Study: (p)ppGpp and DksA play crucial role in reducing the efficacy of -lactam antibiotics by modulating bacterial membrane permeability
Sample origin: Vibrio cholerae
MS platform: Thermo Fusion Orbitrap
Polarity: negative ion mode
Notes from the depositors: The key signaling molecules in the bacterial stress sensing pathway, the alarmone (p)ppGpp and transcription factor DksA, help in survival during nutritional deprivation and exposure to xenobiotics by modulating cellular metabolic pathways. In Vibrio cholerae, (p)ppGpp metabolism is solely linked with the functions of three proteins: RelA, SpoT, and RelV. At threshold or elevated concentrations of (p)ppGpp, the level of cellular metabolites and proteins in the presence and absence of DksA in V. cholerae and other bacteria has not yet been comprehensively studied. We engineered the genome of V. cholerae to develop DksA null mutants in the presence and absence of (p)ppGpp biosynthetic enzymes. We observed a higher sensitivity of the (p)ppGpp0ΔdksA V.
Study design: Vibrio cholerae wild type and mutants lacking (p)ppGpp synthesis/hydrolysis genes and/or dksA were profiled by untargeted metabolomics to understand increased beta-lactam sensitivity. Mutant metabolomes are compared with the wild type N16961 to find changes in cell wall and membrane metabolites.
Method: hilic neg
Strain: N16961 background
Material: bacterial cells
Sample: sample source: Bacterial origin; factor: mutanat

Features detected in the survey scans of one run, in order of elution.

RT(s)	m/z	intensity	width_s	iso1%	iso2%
173	223.029	8.3e3	21	-	-
173	462.591	8.3e3	27	-	-
173	598.477	8.1e3	27	-	-
173	244.094	7.9e3	7	-	-
173	266.796	7.5e3	14	-	-
173	225.026	7.4e3	11	-	-
173	190.072	6.9e3	9	-	-
173	209.067	6.2e3	9	-	-
175	199.805	4.1e4	64	-	-
175	91.004	3.0e4	16	-	-
175	542.515	1.8e4	59	-	-
175	111.045	9.3e3	14	-	-
175	219.845	9.2e3	25	-	-
175	621.553	9.1e3	18	-	-
175	322.154	7.9e3	16	-	-
175	600.474	7.2e3	18	-	-
175	552.498	6.8e3	59	-	-
175	396.647	6.5e3	21	-	-
175	687.480	6.3e3	25	-	-
175	201.053	6.1e3	14	-	-
177	374.019	4.9e4	9	-	-
177	316.188	2.4e4	12	-	-
177	117.056	1.8e4	14	-	-
177	502.657	6.4e3	16	-	-
177	342.726	5.8e3	14	-	-
179	348.026	4.9e4	7	-	-
179	130.051	2.7e4	7	-	-
179	421.959	2.6e4	7	-	-
179	990.106	9.1e3	28	-	-
179	298.141	8.8e3	7	-	-
179	175.061	8.6e3	39	-	-
179	522.547	7.5e3	16	-	-
179	197.057	7.3e3	18	-	-
179	676.404	7.0e3	20	-	-
179	163.040	6.3e3	41	-	-
179	300.869	6.2e3	11	-	-
179	280.812	5.1e3	12	-	-
180	201.088	3.2e4	7	-	-
180	213.088	2.0e4	11	-	-
180	87.045	1.9e4	117	-	-
180	172.061	1.8e4	11	-	-
180	692.378	1.8e4	25	-	-
180	706.355	1.7e4	39	-	-
180	632.422	1.6e4	34	-	-
180	986.111	1.1e4	23	-	-
180	674.407	1.0e4	57	-	-
180	702.360	9.4e3	67	-	-
180	290.841	8.7e3	14	-	-
180	209.854	8.0e3	108	-	-
180	694.375	7.7e3	122	-	-
180	231.099	7.5e3	20	-	-
180	972.135	7.5e3	23	-	-
180	762.316	6.9e3	41	-	-
180	984.114	6.9e3	16	-	-
180	636.417	6.6e3	48	-	-
180	293.003	5.8e3	46	-	-
180	104.954	5.7e3	12	-	-
180	85.999	5.1e3	12	-	-
182	119.947	5.1e4	121	-	-
182	201.113	2.4e4	14	-	-
182	357.215	2.2e4	12	-	-
182	390.204	2.0e4	12	-	-
182	614.451	1.9e4	30	-	-
182	538.521	1.7e4	32	-	-
182	704.357	1.7e4	48	-	-
182	616.448	1.7e4	62	-	-
182	690.381	1.6e4	124	-	-
182	187.072	1.5e4	14	-	-
182	708.352	1.4e4	51	-	-
182	634.419	1.3e4	35	-	-
182	618.445	1.0e4	28	-	-
182	710.349	8.1e3	59	-	-
182	257.240	7.1e3	193	-	-
182	780.287	6.6e3	18	-	-
182	974.132	6.2e3	27	-	-
182	992.103	5.4e3	11	-	-
184	199.038	4.9e4	7	-	-
184	74.025	4.8e4	14	-	-
184	384.251	2.6e4	7	-	-
184	158.046	1.1e4	11	-	-
184	248.174	9.8e3	133	-	-
184	124.040	6.7e3	188	-	-
184	223.082	6.7e3	21	-	-
184	215.010	5.4e3	11	-	-
186	229.156	5.5e4	7	-	-
186	281.099	5.4e4	7	-	-
186	99.009	3.9e4	11	-	-
186	336.158	3.8e4	7	-	-
186	88.040	3.3e4	9	-	-
186	292.036	2.8e4	7	-	-
186	302.172	2.8e4	7	-	-
186	139.015	2.2e4	7	-	-
186	375.131	1.5e4	27	-	-
186	144.030	1.2e4	11	-	-
186	234.158	1.0e4	188	-	-
186	766.311	7.5e3	44	-	-
187	284.268	4.8e4	202	-	-
187	96.970	4.5e4	25	-	-
187	362.084	4.5e4	7	-	-
187	161.045	3.7e4	12	-	-
